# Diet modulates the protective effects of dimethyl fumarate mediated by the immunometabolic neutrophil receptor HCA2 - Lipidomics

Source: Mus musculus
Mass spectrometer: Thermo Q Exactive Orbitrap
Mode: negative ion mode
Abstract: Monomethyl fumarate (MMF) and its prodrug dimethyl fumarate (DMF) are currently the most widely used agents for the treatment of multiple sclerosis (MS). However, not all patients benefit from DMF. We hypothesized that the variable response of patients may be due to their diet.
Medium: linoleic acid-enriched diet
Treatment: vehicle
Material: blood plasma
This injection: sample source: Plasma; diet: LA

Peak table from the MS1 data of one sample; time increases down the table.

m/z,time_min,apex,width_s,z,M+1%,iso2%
780.594,16.02,1.0e6,13,1,51,-
877.704,16.02,5.7e5,15,1,47,15
958.685,16.02,5.4e5,13,1,62,-
880.667,16.02,3.2e5,10,1,49,41
830.675,16.02,2.9e5,13,-,-,-
1026.674,16.02,2.0e5,13,1,58,-
848.581,16.02,2.0e5,10,1,57,-
932.795,16.02,1.7e5,13,1,61,-
1403.593,16.02,1.6e5,19,-,-,-
907.686,16.02,1.2e5,13,1,58,-
1094.665,16.02,1.1e5,14,-,-,-
934.721,16.02,1.0e5,10,-,-,-
916.568,16.02,9.6e4,10,-,-,-
984.556,16.02,8.8e4,10,-,-,-
1297.627,16.02,7.9e4,15,1,68,-
1365.614,16.02,6.9e4,21,1,68,-
642.562,16.02,6.8e4,17,-,-,-
1014.679,16.02,6.2e4,13,-,-,-
817.680,16.02,5.8e4,14,-,-,-
1013.681,16.02,5.5e4,14,-,-,-
1081.667,16.02,5.1e4,10,-,-,-
1065.614,16.02,4.9e4,15,-,-,-
1501.592,16.02,4.9e4,22,1,72,-
1434.605,16.02,4.4e4,15,-,-,-
1475.558,16.02,3.9e4,24,-,-,-
1185.616,16.07,9.2e5,17,1,61,19
1253.602,16.07,7.2e5,17,1,56,20
1321.590,16.07,4.7e5,17,1,67,24
868.690,16.07,4.6e5,12,1,51,14
1389.577,16.07,4.0e5,17,1,63,21
652.590,16.07,3.3e5,14,1,49,14
1063.655,16.07,2.3e5,15,1,52,14
1646.354,16.07,2.2e5,11,1,107,52
1714.340,16.07,2.2e5,11,1,111,59
744.557,16.07,2.2e5,12,1,40,-
606.585,16.07,2.2e5,15,1,40,-
1039.613,16.07,2.0e5,17,1,49,48
1131.644,16.07,2.0e5,17,1,57,-
896.678,16.07,1.9e5,21,1,57,-
903.638,16.07,1.9e5,17,1,57,47
1782.328,16.07,1.9e5,12,1,112,92
971.625,16.07,1.9e5,17,1,48,44
1199.632,16.07,1.9e5,17,1,76,-
1850.312,16.07,1.8e5,12,1,119,74
1107.600,16.07,1.6e5,17,1,52,48
1267.619,16.07,1.6e5,19,-,-,-
862.669,16.07,1.6e5,17,1,53,-
1175.587,16.07,1.5e5,17,1,52,40
889.706,16.07,1.5e5,15,-,-,-
2054.273,16.07,1.5e5,12,1,94,73
1918.301,16.07,1.4e5,12,1,123,70
784.669,16.07,1.4e5,11,-,-,-
836.653,16.07,1.4e5,28,1,61,-
1066.628,16.07,1.4e5,17,1,52,-
1134.616,16.07,1.3e5,17,1,66,-
1986.287,16.07,1.3e5,12,1,149,103
1243.574,16.07,1.2e5,17,1,67,52
1593.540,16.07,1.2e5,22,1,78,28
1311.559,16.07,1.2e5,17,1,59,56
1025.679,16.07,1.2e5,14,-,-,-
1471.583,16.07,1.1e5,19,-,-,-
962.727,16.07,1.1e5,11,1,75,-
2122.261,16.07,1.1e5,11,1,122,-
1221.822,16.07,1.1e5,11,1,67,-
930.655,16.07,1.0e5,15,1,71,-
1270.590,16.07,1.0e5,17,1,61,-
996.672,16.07,1.0e5,17,-,-,-
936.676,16.07,9.8e4,15,1,66,-
1379.548,16.07,9.6e4,17,1,50,56
823.689,16.07,9.3e4,9,-,-,-
1229.641,16.07,9.2e4,17,1,80,-
1539.568,16.07,8.9e4,22,1,89,-
1093.667,16.07,8.6e4,15,-,-,-
1161.654,16.07,8.5e4,17,1,98,-
794.607,16.07,8.3e4,13,-,-,-
1338.578,16.07,8.3e4,22,1,65,-
1447.536,16.07,8.1e4,19,1,54,51
2190.243,16.07,7.7e4,11,1,92,-
957.692,16.07,7.3e4,15,-,-,-
1661.529,16.07,6.4e4,22,1,84,-
1607.556,16.07,6.3e4,19,1,78,-
636.596,16.07,6.2e4,15,-,-,-
846.767,16.07,6.2e4,14,-,-,-
786.601,16.07,5.7e4,14,-,-,-
1515.521,16.07,5.4e4,22,1,85,55
1179.598,16.07,5.2e4,17,-,-,-
2258.236,16.07,5.1e4,9,-,-,-
1393.560,16.07,4.5e4,23,-,-,-
2327.223,16.07,4.5e4,11,-,-,-
1043.623,16.07,4.4e4,14,-,-,-
1315.569,16.07,4.3e4,17,1,94,-
853.643,16.07,4.2e4,12,-,-,-
1133.600,16.07,3.9e4,14,-,-,-
929.689,16.07,3.8e4,15,-,-,-
1457.565,16.12,2.8e5,19,1,60,33
1525.552,16.12,1.8e5,24,1,71,34
1335.606,16.12,1.5e5,22,1,85,26
874.658,16.12,1.5e5,26,-,-,-
998.644,16.12,1.3e5,17,1,58,-
1202.604,16.12,1.2e5,17,1,60,-
1406.565,16.12,6.9e4,19,1,67,-
866.632,16.12,6.9e4,19,1,59,-
1111.608,16.12,6.0e4,15,-,-,-
696.617,16.12,5.0e4,12,-,-,-
1542.538,16.12,4.4e4,22,1,81,-
1201.588,16.12,4.3e4,9,-,-,-
1729.513,16.12,4.0e4,20,-,-,-
1675.542,16.12,4.0e4,19,1,76,-
1485.599,16.12,3.9e4,12,-,-,-
668.623,16.15,2.0e5,11,1,45,-
694.637,16.15,6.9e4,12,1,44,-
541.464,16.15,5.9e4,22,-,-,-
1433.606,16.15,5.2e4,14,-,-,-
871.664,16.18,1.0e5,14,-,-,-
714.627,16.18,8.6e4,9,-,-,-
1180.799,16.18,6.1e4,11,1,81,-
1474.553,16.18,5.1e4,22,-,-,-
1111.722,16.18,4.8e4,12,-,-,-
858.631,16.18,4.0e4,51,-,-,-
920.676,16.20,7.9e4,20,1,57,-
808.626,16.23,7.1e5,12,1,51,15
876.616,16.23,1.6e5,16,1,51,-
1080.574,16.23,6.1e4,16,-,-,-
886.702,16.27,6.7e5,13,1,56,19
1046.639,16.27,1.6e5,13,1,62,-
774.620,16.27,9.4e4,21,1,40,-
944.603,16.27,9.0e4,11,1,62,-
842.592,16.27,7.3e4,11,-,-,-
926.615,16.27,6.8e4,10,-,-,-
1012.590,16.27,6.4e4,21,1,67,-
924.613,16.27,5.9e4,10,-,-,-
1148.565,16.27,4.2e4,10,-,-,-
978.651,16.30,5.1e5,13,1,56,19
850.598,16.30,3.7e5,14,1,54,-
678.607,16.30,2.4e5,14,1,52,-
856.692,16.30,2.2e5,13,-,-,-
1090.854,16.30,2.2e5,11,1,76,32
918.586,16.30,2.0e5,14,1,52,28
986.574,16.30,1.8e5,14,1,52,26
924.677,16.30,1.7e5,14,-,-,-
1010.677,16.30,1.6e5,11,-,-,-
632.601,16.30,1.5e5,14,-,-,-
1054.561,16.30,1.3e5,14,1,59,-
956.653,16.30,1.1e5,11,-,-,-
1122.549,16.30,1.1e5,14,1,61,-
1114.626,16.30,9.8e4,11,1,56,-
1056.744,16.30,8.4e4,14,1,72,-
956.711,16.30,8.4e4,14,-,-,-
918.729,16.30,7.9e4,11,-,-,-
668.579,16.30,7.0e4,11,-,-,-
695.597,16.30,6.3e4,11,-,-,-
1137.740,16.30,6.0e4,28,1,79,-
992.662,16.30,4.9e4,11,-,-,-
942.690,16.36,5.5e5,14,1,52,-
864.674,16.36,4.3e5,14,1,48,38
824.582,16.36,2.7e5,11,1,50,-
693.548,16.36,1.6e5,11,-,-,-
806.878,16.36,1.5e5,29,-,-,-
892.569,16.36,1.5e5,11,1,39,-
960.558,16.36,1.4e5,9,-,-,-
1028.546,16.36,1.2e5,11,-,-,-
892.694,16.36,1.1e5,11,-,-,-
1190.536,16.36,1.1e5,14,-,-,-
874.867,16.36,9.5e4,29,-,-,-
1096.534,16.36,9.4e4,11,-,-,-
942.854,16.36,8.9e4,29,-,-,-
1258.522,16.36,8.7e4,11,-,-,-
634.617,16.36,7.9e4,11,-,-,-
996.824,16.36,7.8e4,29,-,-,-
1232.506,16.36,7.4e4,11,-,-,-
1010.843,16.36,5.6e4,27,-,-,-
1300.493,16.36,5.1e4,11,-,-,-
604.873,16.36,4.6e4,22,-,-,-
701.103,16.36,4.5e4,30,-,-,-
820.894,16.36,4.5e4,27,-,-,-
752.906,16.36,4.2e4,22,-,-,-
588.900,16.41,9.2e5,14,1,10,-
520.912,16.41,7.8e5,14,1,9,-
656.888,16.41,5.9e5,17,1,13,-
361.165,16.41,5.7e5,14,1,23,-
724.876,16.41,4.2e5,17,1,14,-
602.916,16.41,3.7e5,17,1,12,-
534.928,16.41,3.2e5,14,-,-,-
452.924,16.41,3.1e5,14,-,-,-
922.695,16.41,2.9e5,20,1,57,15
792.863,16.41,2.8e5,27,1,13,-
670.904,16.41,2.6e5,17,-,-,-
578.871,16.41,2.1e5,17,-,-,-
316.949,16.41,2.1e5,14,-,-,-
738.891,16.41,2.0e5,27,-,-,-
664.628,16.41,1.9e5,12,1,49,-
378.155,16.41,1.9e5,12,1,30,-
646.859,16.41,1.7e5,17,-,-,-
510.883,16.41,1.7e5,14,-,-,-
860.851,16.41,1.6e5,27,-,-,-
710.635,16.41,1.4e5,9,-,-,-
1510.941,16.41,1.4e5,12,-,-,-
714.846,16.41,1.4e5,22,-,-,-
384.937,16.41,1.3e5,17,-,-,-
820.649,16.41,1.3e5,20,1,35,-
466.940,16.41,1.1e5,14,-,-,-
632.927,16.41,1.1e5,17,-,-,-
537.903,16.41,9.9e4,14,-,-,-
605.890,16.41,9.3e4,19,-,-,-
782.835,16.41,9.1e4,19,-,-,-
315.042,16.41,8.6e4,17,-,-,-
616.931,16.41,7.6e4,14,-,-,-
630.889,16.41,7.6e4,17,-,-,-
700.913,16.41,7.3e4,27,-,-,-
850.822,16.41,7.2e4,24,-,-,-
405.191,16.41,7.0e4,14,-,-,-
592.887,16.41,7.0e4,17,-,-,-
582.883,16.41,7.0e4,14,-,-,-
496.951,16.41,6.9e4,14,-,-,-
311.202,16.41,6.8e4,19,-,-,-
728.862,16.41,6.7e4,17,-,-,-
990.682,16.41,6.5e4,17,1,70,-
660.875,16.41,6.5e4,25,-,-,-
673.878,16.41,6.3e4,17,-,-,-
698.875,16.41,6.1e4,19,-,-,-
633.115,16.41,5.9e4,22,-,-,-
565.128,16.41,5.9e4,24,-,-,-
580.868,16.41,5.8e4,19,-,-,-
648.857,16.41,5.8e4,22,-,-,-
497.140,16.41,5.6e4,29,-,-,-
684.920,16.41,5.2e4,25,-,-,-
650.871,16.41,5.1e4,14,-,-,-
741.867,16.41,5.1e4,27,-,-,-
626.877,16.41,5.0e4,20,-,-,-
524.899,16.41,5.0e4,22,-,-,-
514.895,16.41,4.9e4,14,-,-,-
429.152,16.41,4.9e4,46,-,-,-
512.880,16.41,4.9e4,14,-,-,-
766.863,16.41,4.8e4,30,-,-,-
768.902,16.41,4.8e4,34,-,-,-
1064.812,16.41,4.7e4,24,-,-,-
548.943,16.41,4.6e4,24,-,-,-
796.849,16.41,4.6e4,24,-,-,-
762.852,16.41,4.4e4,20,-,-,-
1007.672,16.41,4.4e4,22,-,-,-
769.090,16.41,4.3e4,24,-,-,-
716.843,16.41,4.2e4,25,-,-,-
918.809,16.41,4.2e4,22,-,-,-
619.905,16.41,4.2e4,22,-,-,-
672.862,16.41,4.0e4,12,-,-,-
646.943,16.41,3.9e4,27,-,-,-
836.889,16.41,3.9e4,27,-,-,-
784.623,16.46,3.8e5,22,1,42,25
928.839,16.46,1.0e5,29,-,-,-
852.612,16.46,8.2e4,19,-,-,-
982.729,16.46,4.3e4,14,-,-,-
778.580,16.46,4.2e4,14,-,-,-
1018.746,16.50,2.2e5,14,1,58,39
972.740,16.50,1.0e5,17,1,64,-
874.600,16.50,8.1e4,11,-,-,-
732.594,16.50,8.0e4,11,-,-,-
942.589,16.50,4.7e4,15,-,-,-
983.640,16.50,4.2e4,11,-,-,-
791.539,16.55,2.8e5,8,1,53,-
832.610,16.55,2.2e5,72,-,-,-
914.649,16.55,1.6e5,13,1,45,-
781.510,16.55,1.4e5,8,-,-,-
678.643,16.55,1.2e5,16,1,48,-
724.649,16.55,1.0e5,16,1,53,-
783.508,16.55,7.6e4,8,-,-,-
1219.856,16.55,7.5e4,10,1,116,72
902.632,16.55,5.4e4,27,-,-,-
1089.673,16.55,3.9e4,16,-,-,-
736.648,16.59,8.0e5,13,1,56,16
826.597,16.59,6.6e5,13,1,52,16
885.710,16.59,4.2e5,16,-,-,-
894.585,16.59,3.7e5,13,1,44,-
940.800,16.59,3.3e5,10,1,60,27
962.572,16.59,2.9e5,13,1,46,-
1030.560,16.59,2.5e5,13,-,-,-
706.637,16.59,2.2e5,13,1,51,-
808.521,16.59,2.1e5,10,1,50,95
940.671,16.59,1.8e5,13,1,62,-
1163.753,16.59,1.7e5,19,1,67,-
774.528,16.59,1.6e5,13,1,59,-
1098.547,16.59,1.5e5,13,1,65,-
1166.534,16.59,1.5e5,13,-,-,-
774.560,16.59,1.3e5,13,1,47,63
900.672,16.59,1.2e5,16,1,51,-
729.546,16.59,1.1e5,13,-,-,-
868.647,16.59,1.1e5,16,1,37,-
1330.213,16.59,1.1e5,10,-,-,-
1234.519,16.59,9.9e4,13,-,-,-
1008.659,16.59,8.9e4,22,1,36,-
953.698,16.59,8.7e4,16,1,80,42
769.649,16.59,7.1e4,10,-,-,-
1021.685,16.59,6.8e4,13,-,-,-
654.606,16.59,5.9e4,16,1,51,-
390.375,16.59,5.8e4,10,-,-,-
1122.770,16.59,5.3e4,31,-,-,-
796.625,16.59,4.6e4,13,-,-,-
1185.735,16.59,4.1e4,16,-,-,-
608.601,16.59,4.1e4,13,-,-,-
1078.829,16.59,4.0e4,22,-,-,-
888.882,16.59,3.9e4,22,-,-,-
826.680,16.64,7.6e5,13,1,49,13
872.683,16.64,6.7e5,16,1,52,-
896.677,16.64,2.6e5,22,1,61,-
847.694,16.64,2.2e5,13,1,53,-
1032.743,16.64,5.8e4,10,-,-,-
964.662,16.64,4.5e4,10,-,-,-
688.603,16.72,6.9e5,11,1,41,35
715.622,16.72,3.7e5,11,1,51,-
914.689,16.72,2.8e5,17,1,64,30
876.612,16.72,1.2e5,25,-,-,-
780.585,16.72,1.2e5,14,-,-,-
962.688,16.72,8.0e4,16,-,-,-
1743.523,16.72,6.1e4,25,-,-,-
656.577,16.77,9.3e5,12,1,43,32
710.632,16.77,7.4e5,12,1,55,16
808.625,16.77,4.8e5,25,1,59,-
914.782,16.77,3.5e5,10,1,68,-
742.659,16.77,3.3e5,14,1,48,-
1121.613,16.77,3.0e5,19,1,56,45
1417.607,16.77,1.9e5,21,1,63,-
882.706,16.77,1.8e5,12,1,70,-
862.657,16.77,1.6e5,26,1,60,-
680.620,16.77,1.3e5,16,-,-,-
1621.566,16.77,1.2e5,21,1,50,-
1461.548,16.77,1.1e5,21,1,73,81
1352.590,16.77,1.1e5,18,1,80,-
989.649,16.77,9.6e4,18,-,-,-
782.505,16.77,9.5e4,12,-,-,-
1397.571,16.77,8.8e4,16,-,-,-
2233.296,16.77,8.6e4,12,-,-,-
958.730,16.77,8.4e4,23,-,-,-
1868.314,16.77,7.8e4,14,-,-,-
2166.300,16.77,7.4e4,12,1,95,86
1329.583,16.77,7.0e4,14,-,-,-
1676.544,16.77,6.9e4,25,-,-,-
2074.282,16.77,6.4e4,12,-,-,-
867.659,16.77,6.0e4,12,-,-,-
2354.246,16.77,6.0e4,14,-,-,-
964.703,16.77,5.9e4,20,-,-,-
1690.562,16.77,5.8e4,27,-,-,-
1488.567,16.77,5.7e4,23,-,-,-
509.495,16.77,5.3e4,74,-,-,-
944.598,16.77,4.9e4,25,-,-,-
1335.603,16.83,8.0e5,19,1,62,26
1674.384,16.83,7.6e5,12,1,108,52
1810.357,16.83,6.3e5,12,1,100,54
1742.369,16.83,6.1e5,12,1,106,70
1403.591,16.83,5.8e5,19,1,74,26
1878.343,16.83,5.6e5,12,1,117,64
1946.328,16.83,4.5e5,12,1,116,69
941.698,16.83,4.2e5,14,1,61,19
2014.316,16.83,3.9e5,14,1,117,70
985.639,16.83,3.8e5,16,1,48,37
1471.578,16.83,3.8e5,21,1,64,28
917.651,16.83,3.8e5,16,1,47,49
2082.301,16.83,3.4e5,12,1,135,81
1145.659,16.83,3.3e5,19,1,63,-
1053.627,16.83,3.3e5,16,1,61,42
1009.683,16.83,3.2e5,14,1,54,-
1077.672,16.83,3.1e5,16,1,58,-
1213.646,16.83,2.9e5,19,1,76,-
876.682,16.83,2.8e5,19,1,61,-
903.721,16.83,2.7e5,16,1,60,23
1281.632,16.83,2.7e5,19,1,68,-
2150.289,16.83,2.6e5,12,1,119,72
1189.601,16.83,2.4e5,19,1,50,47
850.667,16.83,2.3e5,23,1,80,-
1349.621,16.83,2.2e5,19,1,60,-
1012.657,16.83,2.2e5,16,1,48,-
1080.643,16.83,2.1e5,19,1,64,-
1148.628,16.83,2.1e5,19,1,53,-
944.670,16.83,2.0e5,14,1,45,-
1010.827,16.83,1.8e5,14,1,63,-
2218.275,16.83,1.7e5,14,1,125,93
1485.595,16.83,1.7e5,21,1,56,-
1216.617,16.83,1.7e5,19,1,50,-
1607.555,16.83,1.6e5,25,1,69,-
1284.601,16.83,1.5e5,21,1,93,-
1107.683,16.83,1.5e5,14,1,55,-
1039.694,16.83,1.4e5,14,1,54,-
2286.264,16.83,1.3e5,13,1,123,66
1393.562,16.83,1.2e5,23,1,87,48
1175.670,16.83,1.1e5,21,1,76,-
971.708,16.83,1.1e5,14,1,63,-
1311.643,16.83,1.1e5,19,1,63,-
833.614,16.83,1.1e5,74,-,-,-
2028.328,16.83,1.0e5,14,-,-,-
2096.318,16.83,9.9e4,13,-,-,-
1189.766,16.83,9.4e4,33,1,72,-
708.652,16.83,9.4e4,25,-,-,-
1193.610,16.83,8.8e4,14,-,-,-
800.616,16.83,7.9e4,15,-,-,-
1379.627,16.83,7.7e4,18,1,78,-
1022.758,16.83,7.6e4,12,-,-,-
1057.636,16.83,7.6e4,18,-,-,-
2142.264,16.83,7.5e4,11,-,-,-
754.655,16.83,7.4e4,14,-,-,-
1475.567,16.83,7.4e4,23,-,-,-
1447.617,16.83,7.2e4,28,-,-,-
1936.300,16.83,6.9e4,14,-,-,-
